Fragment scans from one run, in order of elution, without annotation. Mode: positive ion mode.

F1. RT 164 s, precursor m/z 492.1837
[492.1876,100] | [316.1505,69] | [317.1431,15] | [299.1227,14] | [267.1078,9] | [354.1050,8] | [137.0533,7] | [115.0529,4] | [300.1344,4] | [299.7193,3]

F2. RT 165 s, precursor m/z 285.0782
[285.0770,100] | [103.0344,12] | [125.0089,6] | [105.0248,4] | [257.0946,3] | [164.0267,3] | [122.0664,3] | [100.0463,3] | [120.0730,3] | [127.0072,3]

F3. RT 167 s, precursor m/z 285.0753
[285.0723,100] | [103.0355,22] | [260.0676,6] | [147.0646,5] | [119.0624,5] | [104.0397,5] | [92.0510,5] | [124.9999,5] | [93.0362,5] | [94.0631,4]

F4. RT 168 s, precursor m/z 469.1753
[293.0934,100] | [132.0594,22] | [287.9948,11] | [102.0544,10] | [312.1735,9] | [307.1251,7] | [296.0540,6] | [389.2532,6] | [295.0944,5] | [354.9082,5]

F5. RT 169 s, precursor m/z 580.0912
[293.1013,100] | [102.0532,47] | [294.0991,28] | [287.1485,23] | [346.0099,21] | [133.0591,21] | [132.0663,20] | [160.0786,19] | [292.0994,18] | [288.1786,16]

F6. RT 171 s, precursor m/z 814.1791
[293.0899,100] | [522.0981,40] | [523.1039,35] | [103.0508,23] | [102.0488,22] | [346.0022,17] | [640.1205,17] | [524.2418,13] | [258.0536,13] | [581.1183,10]

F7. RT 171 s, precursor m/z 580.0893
[293.0996,100] | [102.0501,37] | [132.0620,35] | [294.0955,25] | [295.0987,17] | [120.0783,17] | [114.0552,16] | [236.0933,13] | [103.0583,13] | [321.1273,13]

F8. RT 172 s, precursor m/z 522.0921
[302.0098,100] | [346.0050,73] | [273.0066,22] | [102.0537,21] | [177.0867,17] | [327.1684,16] | [111.0824,15] | [343.9755,15] | [103.0562,14] | [293.1032,13]

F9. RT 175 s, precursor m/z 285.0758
[285.0739,100] | [103.0341,13] | [257.0913,13] | [125.0091,7] | [117.0539,5] | [128.0472,5] | [91.0420,5] | [98.9962,4] | [126.0236,4] | [99.0789,4]

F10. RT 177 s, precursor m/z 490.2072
[297.1543,100] | [103.0329,35] | [279.1356,17] | [316.1519,13] | [490.2027,12] | [298.1553,9] | [317.1480,8] | [133.0804,5] | [102.0526,5] | [280.1391,4]

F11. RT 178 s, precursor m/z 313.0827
[103.0358,100] | [297.1519,39] | [133.0804,19] | [271.0703,13] | [131.0680,10] | [140.0175,9] | [279.1465,8] | [298.1561,5] | [104.0404,5] | [120.0373,5]

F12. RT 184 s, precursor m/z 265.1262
[130.0486,100] | [91.0485,95] | [136.0711,19] | [92.0519,12] | [129.0630,12] | [102.0508,9] | [101.0660,8] | [147.0742,7] | [131.0462,7] | [103.0350,5]

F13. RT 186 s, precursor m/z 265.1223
[130.0468,100] | [91.0487,60] | [129.0618,13] | [136.0718,11] | [92.0546,8] | [131.0498,8] | [101.0648,7] | [147.0739,6] | [102.0518,5] | [84.0411,2]

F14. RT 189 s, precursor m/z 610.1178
[265.1159,100] | [346.0058,44] | [130.0470,30] | [302.0153,22] | [347.0175,21] | [266.1172,17] | [349.0191,17] | [112.0928,16] | [129.0567,9] | [344.0044,7]

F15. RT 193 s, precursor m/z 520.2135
[520.2137,100] | [368.1326,53] | [344.1832,44] | [369.1309,11] | [345.1831,10] | [370.1300,4] | [151.0736,3] | [118.0569,2] | [327.1566,2] | [518.2095,2]

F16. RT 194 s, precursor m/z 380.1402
[120.0660,100] | [380.1436,48] | [93.0517,18] | [317.1945,14] | [106.0698,13] | [107.0626,12] | [361.1374,11] | [91.0489,9] | [132.0709,9] | [119.0399,9]

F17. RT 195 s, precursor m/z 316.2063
[316.2065,100] | [102.0865,68] | [273.0933,6] | [112.0984,5] | [297.1503,4] | [115.0337,4] | [103.0368,4] | [101.9878,4] | [128.0954,2] | [299.0191,1]

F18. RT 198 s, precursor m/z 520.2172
[327.1971,100] | [520.2131,37] | [344.1819,20] | [368.1316,19] | [345.1747,6] | [328.2085,5] | [329.2134,3] | [177.0728,3] | [518.1921,2] | [133.0794,2]

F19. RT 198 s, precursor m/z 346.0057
[302.0229,100] | [112.0950,60] | [97.0703,39] | [258.0234,34] | [303.0208,33] | [111.0896,24] | [99.0792,13] | [116.0691,10] | [132.9689,10] | [130.9638,10]

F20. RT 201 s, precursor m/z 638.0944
[293.0914,100] | [132.0629,14] | [294.0976,12] | [160.0526,4] | [114.0565,3] | [375.0677,2] | [406.0247,2] | [294.3280,2] | [351.0191,2] | [334.8998,2]

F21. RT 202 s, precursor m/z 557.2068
[293.0954,100] | [294.1012,16] | [132.0657,11] | [114.0516,7] | [160.0611,4] | [295.0948,3] | [102.0551,2] | [381.1143,2] | [324.0492,2] | [346.0114,2]

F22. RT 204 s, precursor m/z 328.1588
[103.0409,100] | [265.1201,69] | [119.0823,11] | [163.0869,11] | [136.0409,11] | [97.0394,10] | [266.1232,10] | [309.0764,9] | [255.1449,9] | [284.0986,6]

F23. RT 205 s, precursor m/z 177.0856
[102.0490,100] | [90.2979,11] | [87.1161,10] | [47.7585,10] | [105.4063,8] | [110.8608,7] | [102.3187,5] | [157.6302,5] | [144.2223,4] | [109.2640,4]

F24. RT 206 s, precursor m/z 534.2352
[341.1766,100] | [103.0361,14] | [343.0895,13] | [342.1797,13] | [295.1673,11] | [269.9939,8] | [534.2390,7] | [271.0080,6] | [344.0894,5] | [463.0305,4]

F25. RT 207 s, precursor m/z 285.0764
[285.0754,100] | [118.0667,7] | [257.0906,6] | [91.0529,6] | [119.0634,5] | [105.0261,4] | [125.0116,4] | [243.0563,4] | [153.0896,3] | [117.0492,3]

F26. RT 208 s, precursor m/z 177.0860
[102.0499,100] | [53.0965,14] | [106.7695,10] | [92.8391,8] | [99.3386,8] | [101.9843,7] | [101.5572,5] | [103.8108,3]

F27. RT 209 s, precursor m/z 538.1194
[345.0830,100] | [343.0858,88] | [271.9953,58] | [538.1185,49] | [269.9976,47] | [346.0873,37] | [536.1180,36] | [271.0042,31] | [273.0007,28] | [344.0932,28]

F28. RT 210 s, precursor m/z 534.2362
[343.0857,100] | [269.9955,45] | [344.0914,35] | [271.0035,29] | [345.0855,21] | [463.0306,17] | [341.1775,14] | [272.0013,11] | [419.9842,7] | [273.0003,7]

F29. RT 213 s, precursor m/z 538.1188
[343.0862,100] | [345.0835,90] | [269.9979,61] | [271.9947,56] | [538.1217,48] | [536.1172,37] | [273.0039,32] | [346.0943,26] | [344.0946,25] | [271.0057,21]

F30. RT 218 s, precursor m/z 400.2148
[400.2125,100] | [309.1477,93] | [103.0361,83] | [279.1423,69] | [355.1570,51] | [297.1419,18] | [379.1162,15] | [99.0370,10] | [292.0683,9] | [92.0433,8]

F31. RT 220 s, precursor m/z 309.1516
[103.0421,100] | [121.0814,35] | [113.0377,32] | [159.0924,26] | [268.1680,15] | [103.1423,8]

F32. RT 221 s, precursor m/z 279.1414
[113.0078,100] | [108.0537,92] | [109.0468,83] | [110.0718,83] | [121.0310,83] | [107.0604,77] | [141.0190,56] | [133.0942,31] | [103.0445,27] | [277.2357,21]

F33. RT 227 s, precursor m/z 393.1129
[393.1140,100] | [316.1572,10] | [336.8405,3] | [110.0634,3] | [140.9926,3] | [348.0902,3] | [314.1554,2] | [359.1746,2] | [329.1719,2] | [241.1372,2]

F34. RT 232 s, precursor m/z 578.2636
[385.2038,100] | [386.2101,17] | [578.2639,15] | [103.0343,12] | [293.0941,11] | [339.1966,5] | [285.1791,4] | [367.1850,3] | [387.1996,3] | [294.0974,2]

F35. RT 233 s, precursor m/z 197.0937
[94.0615,100] | [93.0319,87] | [108.0390,36] | [138.0560,33] | [137.0614,30] | [102.0259,25] | [116.9679,23]

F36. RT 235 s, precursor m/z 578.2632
[385.2050,100] | [386.2054,20] | [578.2573,17] | [103.0339,13] | [293.0903,8] | [367.1938,6] | [339.2005,6] | [279.1339,5] | [285.1767,4] | [294.0990,3]

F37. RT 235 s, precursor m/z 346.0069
[302.0188,100] | [112.0945,76] | [258.0245,66] | [97.0775,32] | [111.0955,20] | [113.0886,18] | [99.0828,14] | [273.0084,11] | [300.0097,11] | [158.0137,10]

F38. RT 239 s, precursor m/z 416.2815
[371.2274,100] | [416.2816,22] | [372.2177,17] | [113.0288,15] | [327.2054,12] | [133.0779,9] | [129.0109,8] | [132.0342,8] | [338.1233,8] | [129.1002,8]

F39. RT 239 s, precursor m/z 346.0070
[302.0146,100] | [112.0982,52] | [111.0878,44] | [258.0208,40] | [346.0073,20] | [97.0735,19] | [268.1097,13] | [301.1126,12] | [120.9712,9] | [174.0055,9]

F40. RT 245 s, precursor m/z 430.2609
[385.2043,100] | [430.2586,74] | [103.0330,40] | [386.2162,24] | [133.0851,19] | [339.1919,10] | [340.2004,10] | [327.1891,9] | [302.0132,9] | [409.1561,8]

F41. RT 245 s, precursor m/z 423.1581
[421.1641,100] | [423.1605,96] | [363.1556,9] | [420.8361,1] | [339.1832,1] | [96.0146,1]

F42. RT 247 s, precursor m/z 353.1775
[103.0311,100] | [305.9972,34] | [118.0607,32] | [116.0647,32] | [97.0725,30] | [130.0440,29] | [131.0661,25] | [147.0641,21] | [279.1492,21] | [310.0579,18]

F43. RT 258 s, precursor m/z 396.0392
[103.0360,100] | [279.1260,17] | [394.2047,17] | [329.9196,13] | [278.0584,12] | [131.1037,11] | [353.0408,11] | [325.0840,11] | [321.0237,11] | [293.0437,9]

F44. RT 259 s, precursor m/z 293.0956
[132.0574,100] | [102.0477,95] | [133.9691,44] | [133.0639,43] | [100.0195,38] | [161.0573,38] | [111.9952,35] | [150.1182,33] | [160.0675,33] | [114.0486,30]

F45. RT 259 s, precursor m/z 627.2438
[627.2489,100] | [451.2167,48] | [393.2116,34] | [452.2135,20] | [431.2275,11] | [346.0230,11] | [454.2141,6] | [396.0358,6] | [254.9871,5] | [433.9358,5]

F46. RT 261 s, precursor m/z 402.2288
[103.0355,100] | [385.2037,79] | [134.0878,21] | [124.0170,14] | [264.9867,14] | [148.1195,12] | [302.0447,12] | [297.1609,12] | [167.0255,10] | [323.9452,10]

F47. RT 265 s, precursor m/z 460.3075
[415.2451,100] | [460.3042,73] | [371.2201,29] | [416.2430,20] | [345.9923,14] | [133.0825,13] | [327.2003,12] | [283.1686,9] | [302.0333,8] | [126.0106,6]

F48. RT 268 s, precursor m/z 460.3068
[415.2493,100] | [460.3012,41] | [126.0054,24] | [327.1930,16] | [346.0108,12] | [416.2557,11] | [127.0147,10] | [133.0838,10] | [371.2085,8] | [346.9988,8]

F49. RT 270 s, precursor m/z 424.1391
[344.1830,100] | [272.0571,46] | [424.1383,43] | [345.1855,26] | [313.1388,14] | [115.0515,8] | [137.0558,5] | [314.1382,4] | [393.0926,3] | [267.0934,3]

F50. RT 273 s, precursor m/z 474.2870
[474.2823,100] | [429.2343,77] | [103.0351,32] | [313.1740,17] | [283.1792,12] | [385.2113,10] | [120.0563,10] | [308.7916,10] | [110.0649,9] | [147.0621,9]

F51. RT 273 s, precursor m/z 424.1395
[344.1835,100] | [272.0560,46] | [424.1347,44] | [345.1859,17] | [313.1312,12] | [273.0566,10] | [115.0493,7] | [137.0570,6] | [138.0615,4] | [274.0537,4]

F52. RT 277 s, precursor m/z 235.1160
[102.0506,100] | [205.0973,34] | [106.0587,28] | [91.0455,23] | [113.9756,19] | [132.0577,19] | [131.9778,18] | [46.9276,15] | [52.0631,9] | [125.0928,9]

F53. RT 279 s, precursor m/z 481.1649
[481.1642,100] | [302.0159,1] | [303.0184,1] | [110.0671,1] | [346.0139,1] | [304.2621,1]

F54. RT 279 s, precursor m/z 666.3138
[473.2610,100] | [666.3171,46] | [474.2564,20] | [103.0365,12] | [475.2684,7] | [427.2440,2] | [416.2458,2] | [372.2310,2] | [385.2003,2] | [401.9610,2]

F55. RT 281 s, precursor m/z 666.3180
[473.2575,100] | [666.3169,43] | [474.2585,33] | [103.0347,9] | [396.0345,6] | [427.2547,4] | [475.2453,4] | [385.1962,3] | [476.0880,3] | [555.0487,3]

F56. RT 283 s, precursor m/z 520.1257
[520.1194,100] | [346.1101,25] | [309.0526,22] | [345.0876,22] | [326.0835,20] | [374.0772,19] | [327.0804,18] | [329.0676,16] | [299.0574,16] | [298.0601,14]

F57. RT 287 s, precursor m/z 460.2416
[103.0353,100] | [133.0824,17] | [397.2027,17] | [443.2114,13] | [339.1982,6] | [367.1940,6] | [323.1642,5] | [279.1456,4] | [104.0432,4] | [295.1641,3]

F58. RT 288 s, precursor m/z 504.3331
[459.2751,100] | [504.3340,66] | [460.2819,28] | [415.2531,20] | [133.0819,11] | [371.2263,7] | [110.0633,6] | [131.0672,6] | [495.1962,5] | [397.2545,4]

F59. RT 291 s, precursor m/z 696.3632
[503.3016,100] | [696.3654,66] | [504.3050,22] | [505.2996,5] | [330.1566,4] | [346.0095,3] | [112.0956,3] | [506.3036,3] | [103.0320,2] | [353.2158,2]

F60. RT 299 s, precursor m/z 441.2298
[103.0456,100] | [104.0536,32] | [119.0577,27] | [107.0658,25] | [123.0882,25] | [110.0700,24] | [399.9554,23] | [301.0223,22] | [132.0852,21] | [307.1258,20]

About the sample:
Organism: Homo sapiens
Mass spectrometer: micrOTOF-Q II
Study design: Hospitalized patients with moderate or severe COVID-19 were enrolled in a randomized trial of chloroquine plus placebo versus chloroquine plus colchicine. Blood samples were profiled by LC-MS metabolomics to describe the clinical profile and systemic inflammation.
Run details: method: reverse phase C18, ESI positive, micrOTOF-Q II; material: blood; extract: acetonitrile-methanol (1:1); clinical group: COVID-19 (SARS-CoV-2), hospitalized
Data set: Randomized clinical trial for the treatment of moderate to severe cases of the disease caused by the new coronavirus-2019 with chloroquine and placebo versus chloroquine and colchicine
Accession: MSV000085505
